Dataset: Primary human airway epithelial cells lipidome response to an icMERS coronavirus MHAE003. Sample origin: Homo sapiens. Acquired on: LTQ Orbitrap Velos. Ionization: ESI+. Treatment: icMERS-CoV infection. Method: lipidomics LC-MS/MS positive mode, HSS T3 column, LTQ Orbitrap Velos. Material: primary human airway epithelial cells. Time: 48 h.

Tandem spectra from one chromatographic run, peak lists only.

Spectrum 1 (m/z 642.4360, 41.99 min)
> 501.5115 28
> 519.5016 80
> 607.5720 5
> 624.7457 7
> 625.5895 100

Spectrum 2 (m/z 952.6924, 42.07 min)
> 255.9962 60
> 271.3044 6
> 287.2756 5
> 359.3303 7
> 387.4457 9
> 487.5802 15
> 515.6559 16
> 531.5430 12
> 559.6090 11
> 681.6650 4
> 709.8243 7
> 867.7968 8
> 935.8772 100

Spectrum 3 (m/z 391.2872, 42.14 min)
> 149.1344 100
> 167.0748 18
> 261.1194 17
> 279.2609 84
> 279.9116 9

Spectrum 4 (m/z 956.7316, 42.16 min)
> 257.3030 11
> 258.2940 5
> 271.2770 39
> 315.3637 6
> 343.3613 15
> 359.3266 54
> 387.3747 55
> 403.2554 6
> 431.5160 7
> 447.4104 7
> 489.6794 5
> 535.5496 8
> 695.6322 4
> 713.7583 7
> 729.6890 6
> 757.7887 9
> 836.8534 5
> 869.7576 5
> 871.9614 6
> 894.6682 4
> 896.8353 5
> 914.4692 5
> 938.0469 5
> 938.9233 26
> 939.9556 100

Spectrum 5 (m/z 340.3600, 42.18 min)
> 135.1737 18
> 156.1547 20
> 163.1142 17
> 191.1744 17
> 192.1863 19
> 200.2013 24
> 252.7592 25
> 285.1862 100
> 310.9436 19
> 325.1802 54

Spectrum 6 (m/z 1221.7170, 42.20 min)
> 388.1211 9
> 856.5747 100
> 1018.6284 25
> 1221.7083 79

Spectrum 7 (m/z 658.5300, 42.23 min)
> 138.1277 67
> 363.2742 4
> 475.3991 17
> 504.4018 6
> 518.4057 4
> 546.3999 37
> 630.5305 8
> 658.5262 100

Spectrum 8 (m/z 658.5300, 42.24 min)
> 475.5779 43
> 476.2781 4
> 546.5980 100
> 630.8080 9

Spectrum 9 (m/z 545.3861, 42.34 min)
> 145.0987 6
> 211.1966 4
> 237.7393 4
> 306.1867 4
> 360.3952 5
> 400.9583 8
> 457.4932 7
> 460.4549 7
> 465.4045 4
> 471.4753 5
> 480.6989 5
> 483.4541 4
> 485.3514 11
> 487.5858 16
> 488.5532 7
> 489.5214 22
> 497.8179 5
> 499.5060 30
> 500.4461 100
> 501.8798 8
> 509.4680 9
> 512.7031 7
> 513.5978 7
> 526.6238 25
> 527.6609 93
> 528.6474 17
> 536.8589 5

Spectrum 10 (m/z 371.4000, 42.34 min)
> 116.9679 14
> 195.0359 100
> 268.9498 6
> 285.0092 29
> 310.9974 8
> 329.0067 8
> 343.3766 5
> 355.0696 35
> 371.4026 33

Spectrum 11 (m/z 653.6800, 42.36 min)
> 227.2837 18
> 228.2580 4
> 255.3049 100
> 329.3187 9
> 339.3889 5
> 533.9623 6
> 568.1550 7
> 577.8230 10
> 590.7523 6
> 593.6013 10
> 594.4197 4
> 595.6125 8
> 597.5113 5
> 608.7736 10
> 621.6982 7
> 635.4670 35
> 636.5562 22
> 645.0436 4

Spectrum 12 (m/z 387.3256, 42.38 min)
> 173.2049 10
> 201.2060 100
> 201.9870 6
> 219.2535 11
> 243.2858 11
> 331.3047 9
> 369.4398 10

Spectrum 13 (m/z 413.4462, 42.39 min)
> 125.1070 5
> 143.8810 4
> 271.2757 4
> 288.3582 6
> 302.2931 9
> 329.1310 4
> 336.3103 5
> 337.2977 14
> 341.3756 7
> 354.4390 17
> 356.3128 8
> 357.2923 20
> 368.7023 10
> 370.3184 5
> 378.4266 6
> 379.6616 5
> 396.4629 85
> 397.4421 100

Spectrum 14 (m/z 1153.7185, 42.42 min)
> 444.5282 6
> 562.6714 28
> 627.6768 16
> 703.5474 19
> 734.8456 20
> 769.6870 7
> 773.8979 21
> 775.8827 13
> 791.6016 7
> 807.7743 15
> 820.0222 21
> 829.9200 17
> 840.6052 21
> 846.9409 17
> 862.9609 34
> 873.5447 21
> 892.9982 14
> 906.3042 8
> 912.0063 9
> 917.8619 13
> 994.9546 5
> 1005.7028 12
> 1034.8767 100
> 1046.9462 6
> 1066.9935 7
> 1068.8966 60
> 1073.9305 8
> 1084.0208 6
> 1092.1699 6
> 1109.2941 24
> 1112.7506 18
> 1119.2131 19
> 1122.0842 7
> 1135.4733 30
> 1136.0780 15
> 1136.9734 16

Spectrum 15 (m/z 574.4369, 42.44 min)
> 123.0294 5
> 133.1791 9
> 135.1434 18
> 153.1121 6
> 218.1386 6
> 264.2603 5
> 292.2849 14
> 311.3731 100
> 312.3882 27
> 419.7947 15
> 461.5161 21
> 475.5066 10
> 487.5447 94
> 489.0400 7
> 489.6920 6
> 498.1862 7
> 511.7257 10
> 514.5972 9
> 515.5464 13
> 516.7243 8
> 517.9461 12
> 529.6960 12
> 530.6176 7
> 539.3223 14
> 542.7686 10
> 555.6899 26
> 556.7728 46
> 557.7238 16
> 566.0469 6

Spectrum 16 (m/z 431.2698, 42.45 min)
> 375.3982 100
> 376.0981 11

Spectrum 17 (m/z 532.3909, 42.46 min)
> 319.1458 5
> 375.2080 100
> 431.2710 94
> 487.3331 29

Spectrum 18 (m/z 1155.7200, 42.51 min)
> 308.3050 17
> 423.4694 23
> 498.5953 21
> 524.6138 22
> 564.8737 15
> 566.2087 22
> 579.1849 23
> 664.4743 26
> 727.6996 32
> 789.7400 30
> 795.8159 21
> 821.8450 24
> 861.7350 22
> 865.7435 23
> 899.5492 24
> 901.5962 18
> 902.4005 17
> 943.8762 62
> 981.8198 32
> 986.7325 16
> 1015.7593 69
> 1024.2865 16
> 1034.8126 32
> 1036.0457 100
> 1040.1515 24
> 1044.1653 18
> 1051.6587 23
> 1069.0039 26
> 1070.9604 19
> 1071.9128 28
> 1095.0154 36
> 1097.3867 35
> 1113.6544 25
> 1120.1628 24
> 1123.9209 38
> 1138.1464 57

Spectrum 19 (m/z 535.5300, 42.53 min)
> 281.1863 26
> 299.3680 7
> 479.4673 37
> 490.5382 15
> 503.2870 39
> 517.7047 30
> 519.2651 100

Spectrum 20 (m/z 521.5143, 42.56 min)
> 210.2549 4
> 211.2319 7
> 237.2035 10
> 282.3173 5
> 461.4623 5
> 465.5317 7
> 503.6068 100
> 504.5345 13

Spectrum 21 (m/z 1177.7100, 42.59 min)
> 884.6085 15
> 885.6111 43
> 886.6134 100
> 1133.7190 8
> 1177.7080 8

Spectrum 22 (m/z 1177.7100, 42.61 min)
> 884.9581 15
> 885.9236 41
> 886.8685 100
> 1160.0212 6

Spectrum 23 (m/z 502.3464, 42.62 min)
> 264.2686 22
> 334.1566 12
> 390.2190 100
> 446.2822 34

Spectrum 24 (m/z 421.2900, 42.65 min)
> 251.0814 100
> 308.1519 55
> 309.1596 55
> 321.1595 10
> 350.1989 75
> 351.2061 5
> 403.2745 4
> 421.2850 50

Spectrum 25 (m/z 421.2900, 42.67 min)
> 136.1526 8
> 251.2288 5
> 277.2773 8
> 308.3046 40
> 309.2973 93
> 310.1286 6
> 321.2779 12
> 322.2742 7
> 350.3338 100
> 351.2907 13
> 375.6501 4
> 376.4263 5
> 404.4225 6

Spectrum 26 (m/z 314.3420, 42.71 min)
> 71.0995 66
> 144.0914 39
> 183.2329 26
> 211.2593 100

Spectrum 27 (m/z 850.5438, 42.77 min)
> 283.2899 9
> 397.3846 7
> 415.7086 9
> 507.5461 13
> 517.7155 9
> 521.7811 8
> 537.5479 8
> 551.6190 7
> 590.9109 22
> 594.6309 8
> 597.6995 8
> 612.7692 11
> 618.7681 14
> 635.6387 8
> 665.8141 27
> 667.6678 10
> 691.8739 7
> 692.6935 13
> 694.9219 8
> 704.7793 12
> 709.7725 10
> 749.0045 10
> 753.0250 11
> 763.7454 43
> 765.5933 26
> 786.9200 7
> 791.8013 95
> 792.8583 25
> 814.8951 12
> 817.0194 16
> 819.0015 13
> 820.6064 12
> 832.0792 14
> 832.8276 100
> 833.8522 17
> 842.4561 13

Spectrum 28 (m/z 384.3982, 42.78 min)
> 103.0752 58
> 163.1319 6
> 170.9712 4
> 272.2908 8
> 302.8169 4
> 310.3098 63
> 323.3303 100
> 338.3470 7
> 350.8849 4
> 354.3696 10
> 356.3496 10
> 362.7703 4
> 366.3721 49

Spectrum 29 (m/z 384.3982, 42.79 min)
> 103.0658 17
> 272.2736 7
> 321.3931 6
> 367.4498 100

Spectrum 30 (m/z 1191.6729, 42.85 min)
> 170.9963 6
> 261.0277 100
> 279.0384 35
> 321.0488 13
> 380.2465 14
> 542.2992 58
> 900.5797 56
> 1147.6859 4
> 1191.6720 5

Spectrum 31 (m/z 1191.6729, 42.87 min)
> 542.4583 24
> 780.7509 9
> 882.8342 6
> 900.8448 100
> 1173.9720 13

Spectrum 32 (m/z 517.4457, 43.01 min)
> 405.4264 100
> 406.0623 9
> 445.5431 6
> 502.6072 13

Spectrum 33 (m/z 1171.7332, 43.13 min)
> 392.2893 17
> 415.4365 11
> 513.1836 11
> 558.4910 16
> 567.7819 22
> 650.9261 39
> 673.7394 5
> 725.5932 11
> 761.1268 6
> 765.7931 11
> 790.6691 6
> 794.4193 12
> 824.8784 38
> 825.7151 6
> 828.9944 8
> 835.9689 28
> 838.7205 25
> 852.1168 7
> 867.7966 20
> 877.9523 14
> 883.0493 19
> 900.9978 12
> 1036.8986 25
> 1040.6727 11
> 1065.8066 18
> 1071.0717 13
> 1073.0607 12
> 1085.4402 26
> 1088.3718 28
> 1113.9686 29
> 1123.9010 26
> 1127.2954 20
> 1136.9923 16
> 1142.5856 32
> 1155.4940 100
> 1167.9438 14

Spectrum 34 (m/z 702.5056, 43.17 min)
> 184.0945 100
> 184.7975 17
> 364.3610 7
> 503.4635 4
> 590.6740 4
> 643.7222 7
> 684.8271 9
> 685.8187 6

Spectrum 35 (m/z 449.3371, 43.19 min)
> 109.0791 31
> 123.1508 78
> 137.0795 30
> 164.9974 22
> 207.2526 29
> 295.2649 18
> 337.6555 28
> 361.8017 18
> 365.4457 30
> 403.6880 33
> 405.7018 19
> 413.6595 64
> 421.7316 20
> 432.3911 80
> 433.3000 100
> 440.9255 17

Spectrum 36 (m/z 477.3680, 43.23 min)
> 123.1473 7
> 137.1491 9
> 167.2055 6
> 193.1936 22
> 225.2482 6
> 277.3112 9
> 291.3391 13
> 307.1225 6
> 309.3584 7
> 370.1610 6
> 393.4298 15
> 400.7778 8
> 401.7622 6
> 405.4344 6
> 407.4137 9
> 421.4477 58
> 432.4102 6
> 433.6508 9
> 434.3208 16
> 435.5102 9
> 436.1808 6
> 441.4203 20
> 460.4240 100
> 461.2025 9

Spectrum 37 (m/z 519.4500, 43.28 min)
> 405.4930 27
> 406.4841 100
> 407.4707 48
> 447.5323 5
> 503.5700 37
> 504.5870 12

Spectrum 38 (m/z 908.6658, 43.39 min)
> 227.2832 77
> 255.3027 100
> 255.9169 12
> 891.1123 5
> 891.8749 18

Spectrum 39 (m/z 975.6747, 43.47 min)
> 374.4421 8
> 463.3630 13
> 595.5239 22
> 619.4517 9
> 625.6196 12
> 633.5168 9
> 683.4136 8
> 691.9184 10
> 711.6967 9
> 771.2241 8
> 775.6370 16
> 779.3064 11
> 781.7166 15
> 789.5740 10
> 835.0502 15
> 835.8857 13
> 850.0115 13
> 853.7911 8
> 858.7278 9
> 874.8657 16
> 877.7484 53
> 886.6428 8
> 888.4309 8
> 890.7921 100
> 891.6117 10
> 900.0770 10
> 912.7427 12
> 915.9288 15
> 917.7216 15
> 940.9048 23
> 943.8295 23
> 944.7329 14
> 954.3210 14
> 957.4381 18
> 958.0981 42
> 966.9471 21

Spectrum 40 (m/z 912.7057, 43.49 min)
> 227.2206 62
> 227.8556 6
> 255.2834 100
> 827.6790 5
> 895.8810 5
